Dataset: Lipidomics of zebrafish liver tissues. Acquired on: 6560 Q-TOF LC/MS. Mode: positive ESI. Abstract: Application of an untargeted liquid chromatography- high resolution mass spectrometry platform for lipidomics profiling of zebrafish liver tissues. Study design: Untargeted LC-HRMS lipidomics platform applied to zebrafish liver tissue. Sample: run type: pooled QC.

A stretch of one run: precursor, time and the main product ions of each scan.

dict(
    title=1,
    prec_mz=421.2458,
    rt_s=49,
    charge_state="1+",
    peak_list={99.0451: 10, 308.1018: 9, 375.2341: 5, 421.2416: 100}
)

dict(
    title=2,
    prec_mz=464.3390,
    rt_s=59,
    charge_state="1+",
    peak_list={100.1135: 30, 374.8322: 68, 377.0052: 40, 401.3027: 52, 455.3266: 100}
)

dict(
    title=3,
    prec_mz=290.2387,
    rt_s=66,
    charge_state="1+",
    peak_list={85.0281: 100, 127.1117: 9, 147.1194: 5, 229.1447: 15}
)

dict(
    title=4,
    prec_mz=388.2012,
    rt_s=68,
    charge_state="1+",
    peak_list={98.9761: 100, 103.1308: 8, 182.9961: 27, 183.0685: 16, 283.1152: 3, 296.8811: 3, 327.1083: 11}
)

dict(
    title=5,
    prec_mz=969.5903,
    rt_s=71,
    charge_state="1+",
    peak_list={98.8971: 9, 182.9208: 3, 291.2363: 100, 389.1270: 38, 389.2056: 13, 464.8108: 10, 658.3967: 4, 679.3557: 59, 867.3747: 4, 899.1485: 3, 929.6471: 3}
)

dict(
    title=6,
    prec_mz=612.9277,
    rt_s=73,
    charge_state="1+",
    peak_list={99.0441: 9, 200.9699: 32, 219.0880: 7, 248.9736: 9, 251.1292: 18, 291.2375: 13, 292.1482: 12, 310.2088: 14, 322.1948: 100, 322.3407: 5, 322.6961: 90, 322.9923: 11, 323.1961: 49, 468.3117: 4}
)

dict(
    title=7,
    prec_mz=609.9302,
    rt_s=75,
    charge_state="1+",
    peak_list={67.0543: 28, 140.9611: 28, 216.0869: 10, 256.9440: 15, 285.0654: 4, 286.0636: 5, 288.1549: 30, 289.1427: 17, 308.2668: 6, 319.1939: 100, 319.6963: 93, 320.1951: 100, 417.3351: 7, 464.8121: 9}
)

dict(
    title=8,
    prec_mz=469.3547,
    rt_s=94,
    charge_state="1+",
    peak_list={76.0373: 6, 85.0660: 8, 98.9835: 6, 131.0872: 8, 158.0832: 6, 209.1332: 8, 322.2576: 8, 323.2674: 10, 340.2748: 14, 341.2784: 45, 415.3021: 52, 416.3112: 100, 434.3218: 41, 452.3291: 10}
)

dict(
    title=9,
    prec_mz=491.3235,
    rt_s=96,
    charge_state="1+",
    peak_list={181.0719: 25, 204.0779: 100, 213.1268: 22, 399.2802: 31, 417.2896: 41, 474.3214: 20}
)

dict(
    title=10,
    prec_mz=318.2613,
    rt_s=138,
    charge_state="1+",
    peak_list={85.0253: 58, 113.0563: 100, 202.1597: 57, 259.0630: 34}
)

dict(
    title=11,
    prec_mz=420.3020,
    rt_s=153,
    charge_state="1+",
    peak_list={91.0527: 100, 100.1101: 46, 213.1498: 18, 376.2531: 26}
)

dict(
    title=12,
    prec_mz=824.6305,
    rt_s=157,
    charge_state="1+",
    peak_list={341.2775: 4, 358.2823: 27, 359.2889: 68, 376.2923: 4, 377.2993: 100, 395.3076: 3}
)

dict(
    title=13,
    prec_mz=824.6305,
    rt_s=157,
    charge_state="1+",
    peak_list={358.2821: 19, 359.2883: 31, 376.2915: 4, 377.2994: 100, 395.3065: 3, 789.6097: 4, 807.6216: 14, 824.6257: 6}
)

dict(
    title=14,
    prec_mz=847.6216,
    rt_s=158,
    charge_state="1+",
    peak_list={435.3021: 84, 436.3052: 7, 847.6154: 100}
)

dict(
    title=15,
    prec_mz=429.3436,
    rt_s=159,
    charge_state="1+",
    peak_list={148.1205: 2, 193.1237: 3, 217.1893: 2, 245.1521: 4, 323.2675: 5, 341.2776: 4, 358.2823: 24, 359.2886: 100, 377.2991: 10}
)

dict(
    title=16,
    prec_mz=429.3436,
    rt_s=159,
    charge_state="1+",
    peak_list={245.1507: 3, 341.2785: 7, 358.2820: 32, 359.2886: 100, 376.2922: 3, 377.2990: 72, 395.3105: 4}
)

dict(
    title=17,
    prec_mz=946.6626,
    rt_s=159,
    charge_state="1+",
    peak_list={358.2833: 19, 359.2868: 18, 377.2999: 35, 383.3300: 64, 401.3412: 64, 436.3810: 81, 454.3870: 100, 481.3088: 21, 533.1459: 13, 534.2228: 10, 534.3356: 44, 831.6611: 17, 849.6789: 29, 929.2734: 20}
)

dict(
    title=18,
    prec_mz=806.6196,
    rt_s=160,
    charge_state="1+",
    peak_list={217.1861: 5, 328.3570: 13, 358.2820: 40, 359.2887: 100, 360.2886: 5, 377.2992: 95, 411.2049: 3, 461.3461: 7, 591.2249: 3, 636.3273: 2}
)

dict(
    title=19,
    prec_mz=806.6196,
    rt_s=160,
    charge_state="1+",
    peak_list={358.2823: 5, 358.8372: 5, 359.2879: 18, 377.2981: 100, 378.3078: 4, 525.2668: 3, 788.6027: 3, 806.6193: 10}
)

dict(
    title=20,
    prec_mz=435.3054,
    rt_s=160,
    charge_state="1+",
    peak_list={99.0800: 2, 119.0843: 2, 147.1145: 2, 151.0699: 1, 152.0734: 2, 159.1145: 1, 231.2058: 2, 245.1888: 2, 257.2271: 1, 259.2044: 1, 283.2467: 1, 365.3224: 1, 383.3314: 11, 435.3011: 100}
)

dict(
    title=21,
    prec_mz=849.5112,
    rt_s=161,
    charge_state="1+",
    peak_list={401.3427: 3, 435.3011: 14, 436.3040: 17, 437.1930: 100, 437.3082: 15, 438.1983: 7, 438.3046: 2}
)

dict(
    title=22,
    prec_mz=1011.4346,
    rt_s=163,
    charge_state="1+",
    peak_list={434.2934: 26, 435.1884: 6, 435.3014: 100, 599.1125: 71, 961.5256: 4, 1011.4258: 6}
)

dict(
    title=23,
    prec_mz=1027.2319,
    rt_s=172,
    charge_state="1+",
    peak_list={73.0275: 12, 231.0542: 19, 245.1460: 12, 682.9411: 4, 1027.2278: 100}
)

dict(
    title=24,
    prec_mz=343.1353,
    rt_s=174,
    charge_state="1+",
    peak_list={131.0465: 4, 183.0632: 11, 212.1619: 5, 240.2328: 100, 294.1691: 6, 343.1359: 65}
)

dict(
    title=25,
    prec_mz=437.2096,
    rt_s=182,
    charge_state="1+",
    peak_list={86.0712: 100, 134.0678: 20, 227.0803: 20, 251.1197: 41, 294.8658: 40, 359.3332: 28, 384.2809: 41, 385.3113: 53, 402.3418: 24, 405.1674: 41}
)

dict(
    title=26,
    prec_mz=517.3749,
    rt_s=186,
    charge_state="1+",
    peak_list={124.9988: 9, 184.0742: 51, 235.1297: 13, 255.1048: 14, 337.1138: 17, 337.2719: 4, 399.1826: 8, 517.3724: 100}
)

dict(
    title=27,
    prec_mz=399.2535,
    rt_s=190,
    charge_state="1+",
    peak_list={71.0512: 41, 113.0598: 10, 139.1127: 4, 165.0910: 13, 265.2169: 14, 271.1566: 14, 296.2953: 11, 299.1689: 8, 321.2825: 7, 382.3205: 12, 383.2786: 9, 399.2493: 100}
)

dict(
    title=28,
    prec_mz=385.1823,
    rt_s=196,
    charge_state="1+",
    peak_list={123.1166: 10, 209.1179: 9, 271.1512: 12, 385.1778: 100}
)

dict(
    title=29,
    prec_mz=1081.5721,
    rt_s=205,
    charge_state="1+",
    peak_list={104.1076: 13, 532.8589: 4, 1081.5610: 100}
)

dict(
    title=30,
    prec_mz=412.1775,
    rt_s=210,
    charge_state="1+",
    peak_list={104.9883: 58, 186.9926: 19, 233.1844: 10, 248.1649: 53, 249.1655: 19, 330.1658: 100, 331.1700: 13}
)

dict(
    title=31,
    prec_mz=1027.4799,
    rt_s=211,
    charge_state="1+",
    peak_list={386.8213: 4, 460.2558: 16, 518.3184: 29, 592.3365: 8, 1027.4678: 100}
)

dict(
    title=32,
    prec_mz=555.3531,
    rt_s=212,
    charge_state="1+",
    peak_list={104.1075: 2, 104.9912: 27, 177.1096: 4, 187.0553: 12, 235.2335: 4, 248.1684: 100, 248.9301: 5, 249.1784: 6, 330.1662: 12, 331.1802: 10, 445.2046: 4, 473.3496: 14, 474.3454: 4, 539.4077: 3}
)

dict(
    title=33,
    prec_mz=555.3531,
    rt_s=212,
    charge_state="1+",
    peak_list={89.0584: 14, 104.9919: 8, 133.0820: 16, 221.0974: 17, 248.1666: 55, 265.1423: 12, 330.1699: 25, 471.2021: 9, 473.2891: 9, 473.3489: 47, 498.2846: 11, 519.4060: 5, 539.4130: 18, 555.3473: 100}
)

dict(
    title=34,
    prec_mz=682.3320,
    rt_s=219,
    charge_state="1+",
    peak_list={104.1072: 17, 146.9815: 10, 239.1649: 20, 437.2070: 41, 438.2006: 4, 459.2461: 35, 460.2502: 20, 518.3192: 100, 519.2040: 30, 519.3199: 6, 633.3708: 14}
)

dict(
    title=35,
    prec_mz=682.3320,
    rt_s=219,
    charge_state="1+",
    peak_list={104.1082: 13, 131.0728: 4, 321.1783: 2, 437.2061: 11, 459.2462: 5, 460.2464: 3, 518.3223: 100, 518.5585: 2, 519.2082: 20, 519.3201: 5, 520.2150: 5, 520.3241: 4, 600.3293: 7, 622.2962: 10}
)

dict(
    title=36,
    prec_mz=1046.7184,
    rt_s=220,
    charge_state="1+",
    peak_list={97.0987: 10, 104.1063: 61, 184.0708: 8, 459.2457: 9, 493.1641: 4, 493.3087: 4, 518.3186: 39, 520.3323: 3, 551.3800: 38, 552.3767: 4, 1046.7139: 100}
)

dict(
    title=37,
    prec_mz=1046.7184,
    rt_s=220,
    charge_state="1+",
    peak_list={86.0946: 9, 518.3190: 24, 551.3836: 16, 611.3276: 2, 692.7253: 5, 820.4475: 2, 1046.7104: 100}
)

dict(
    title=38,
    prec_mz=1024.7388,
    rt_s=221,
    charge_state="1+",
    peak_list={71.0821: 4, 104.1074: 26, 184.0711: 21, 496.3338: 12, 497.3409: 10, 510.3510: 6, 511.3887: 4, 512.3946: 8, 522.3574: 9, 529.3970: 36, 551.3811: 5, 599.4330: 7, 614.4916: 6, 1024.7333: 100}
)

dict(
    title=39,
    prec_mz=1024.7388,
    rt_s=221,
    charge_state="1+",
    peak_list={104.1063: 3, 184.0691: 3, 346.3326: 2, 496.3386: 5, 518.3283: 1, 519.3285: 2, 529.3963: 14, 545.3420: 3, 599.4491: 2, 879.2649: 1, 1024.7317: 100}
)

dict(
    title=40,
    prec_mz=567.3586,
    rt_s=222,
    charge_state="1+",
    peak_list={86.0949: 19, 104.1080: 100, 105.1105: 13, 321.1784: 12, 464.2191: 16, 508.2804: 5, 509.2917: 8}
)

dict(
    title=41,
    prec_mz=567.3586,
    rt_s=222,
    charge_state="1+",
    peak_list={104.1071: 34, 184.0755: 4, 485.1872: 10, 508.2785: 27, 567.3605: 100}
)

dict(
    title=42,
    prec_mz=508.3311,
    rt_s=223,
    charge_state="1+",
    peak_list={85.0966: 7, 120.9668: 13, 149.1308: 4, 161.0909: 8, 164.0084: 3, 164.1498: 4, 195.0040: 4, 209.1175: 5, 346.3333: 24, 386.3260: 7, 404.9865: 3, 448.2834: 10, 465.2890: 6, 466.2906: 100}
)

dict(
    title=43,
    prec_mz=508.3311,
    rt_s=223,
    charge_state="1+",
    peak_list={164.0078: 20, 195.0028: 7, 209.1168: 7, 251.1635: 5, 272.2885: 7, 369.3719: 3, 448.2807: 25, 465.2873: 18, 466.2919: 100, 490.3857: 5, 508.3262: 37}
)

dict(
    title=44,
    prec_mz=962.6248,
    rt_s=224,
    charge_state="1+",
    peak_list={448.2709: 11, 466.2860: 19, 476.2730: 59, 509.3308: 100, 510.3326: 33, 513.0060: 4}
)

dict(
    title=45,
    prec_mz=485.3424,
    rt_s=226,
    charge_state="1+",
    peak_list={62.0607: 25, 67.0565: 6, 71.0859: 5, 73.0630: 10, 98.1032: 5, 110.1041: 8, 112.1223: 13, 124.0138: 5, 131.0688: 8, 154.1337: 5, 155.0119: 18, 314.3396: 7, 345.3282: 100, 485.3371: 6}
)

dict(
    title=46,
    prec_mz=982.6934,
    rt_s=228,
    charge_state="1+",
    peak_list={496.3412: 100, 496.9652: 4, 497.3413: 11, 795.4376: 7, 817.4404: 14, 962.5895: 3}
)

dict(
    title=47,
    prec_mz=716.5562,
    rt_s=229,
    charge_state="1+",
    peak_list={131.0747: 13, 133.0844: 32, 184.0751: 14, 265.1619: 12, 285.2859: 12, 638.3405: 7, 699.5217: 28, 700.5348: 17, 716.5511: 100}
)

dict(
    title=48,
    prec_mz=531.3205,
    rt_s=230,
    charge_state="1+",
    peak_list={104.1060: 42, 119.0884: 3, 146.9831: 3, 167.9797: 6, 211.0938: 2, 390.3418: 1, 470.2629: 25, 471.2681: 3, 473.2623: 26, 523.2692: 1, 531.3157: 100}
)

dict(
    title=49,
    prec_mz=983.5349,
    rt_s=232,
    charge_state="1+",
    peak_list={175.1120: 100, 176.1137: 42, 457.2357: 33, 498.2448: 14, 611.3585: 4, 743.3898: 23, 779.6824: 10, 920.4442: 30, 959.5309: 20}
)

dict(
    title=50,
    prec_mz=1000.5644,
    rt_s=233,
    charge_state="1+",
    peak_list={73.0637: 23, 107.0462: 7, 135.0794: 10, 175.1114: 100, 281.1732: 16, 419.2160: 26, 459.2539: 30, 609.3258: 17, 669.1334: 7, 743.3864: 26, 849.3484: 7, 849.4520: 11, 935.5858: 8, 983.5277: 9}
)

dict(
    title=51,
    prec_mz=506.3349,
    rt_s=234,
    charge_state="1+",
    peak_list={62.0566: 35, 216.0644: 52, 291.2669: 27, 334.3036: 18, 365.3036: 100, 402.9769: 16, 419.1647: 13, 426.2611: 11, 431.3287: 26, 488.3152: 90}
)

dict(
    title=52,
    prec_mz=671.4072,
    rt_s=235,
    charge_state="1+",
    peak_list={184.0713: 6, 221.1346: 4, 347.1955: 100, 348.2007: 8, 389.2315: 10, 489.3540: 3, 613.3490: 10, 653.4182: 2, 671.4060: 2}
)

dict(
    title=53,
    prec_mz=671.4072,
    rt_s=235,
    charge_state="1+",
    peak_list={345.1577: 3, 347.1974: 100, 347.3718: 2, 348.2036: 14, 372.0959: 3, 478.2460: 2, 489.3614: 4, 528.3323: 3, 593.3878: 4, 613.3449: 9, 671.3988: 76}
)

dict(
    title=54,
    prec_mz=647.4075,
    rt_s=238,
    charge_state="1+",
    peak_list={125.0614: 7, 178.1111: 6, 223.1313: 15, 289.0004: 16, 323.1998: 22, 346.2435: 3, 347.1954: 72, 431.1991: 3, 527.8973: 3, 565.1700: 4, 647.4025: 100}
)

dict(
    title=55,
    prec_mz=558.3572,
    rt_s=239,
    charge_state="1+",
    peak_list={71.0833: 27, 73.0439: 25, 104.1039: 100, 167.9778: 24, 224.0608: 15, 225.0578: 52, 267.9965: 44, 270.9909: 24, 283.0476: 50, 357.0681: 25, 359.0599: 88, 373.0966: 30, 499.2742: 71, 500.2790: 27}
)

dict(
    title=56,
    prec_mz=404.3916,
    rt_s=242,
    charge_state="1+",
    peak_list={71.0826: 12, 129.0187: 9, 131.0826: 6, 296.3308: 22, 323.1532: 6, 323.1950: 100, 404.3912: 17}
)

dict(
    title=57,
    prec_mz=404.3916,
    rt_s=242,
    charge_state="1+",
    peak_list={111.1153: 9, 152.0743: 10, 322.2719: 22, 323.1965: 100, 387.1998: 5, 387.2936: 16, 404.3899: 14}
)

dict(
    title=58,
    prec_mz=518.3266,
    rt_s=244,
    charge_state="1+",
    peak_list={73.0472: 14, 86.0929: 21, 97.0639: 13, 104.1049: 100, 221.0841: 20, 273.1790: 73, 312.2941: 17, 313.2702: 18, 325.3314: 5, 341.0162: 37, 459.2427: 44, 459.2751: 18, 460.2632: 16, 518.3233: 12}
)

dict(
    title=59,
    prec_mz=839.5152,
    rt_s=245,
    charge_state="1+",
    peak_list={389.3899: 15, 549.2878: 9, 705.4990: 3, 705.5762: 7, 839.5064: 100}
)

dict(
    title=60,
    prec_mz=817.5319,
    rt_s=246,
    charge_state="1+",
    peak_list={85.1025: 5, 220.9553: 3, 270.3109: 6, 298.3374: 4, 676.3849: 3, 701.5442: 11, 737.5680: 100, 738.5727: 41, 738.6382: 3, 817.5423: 8}
)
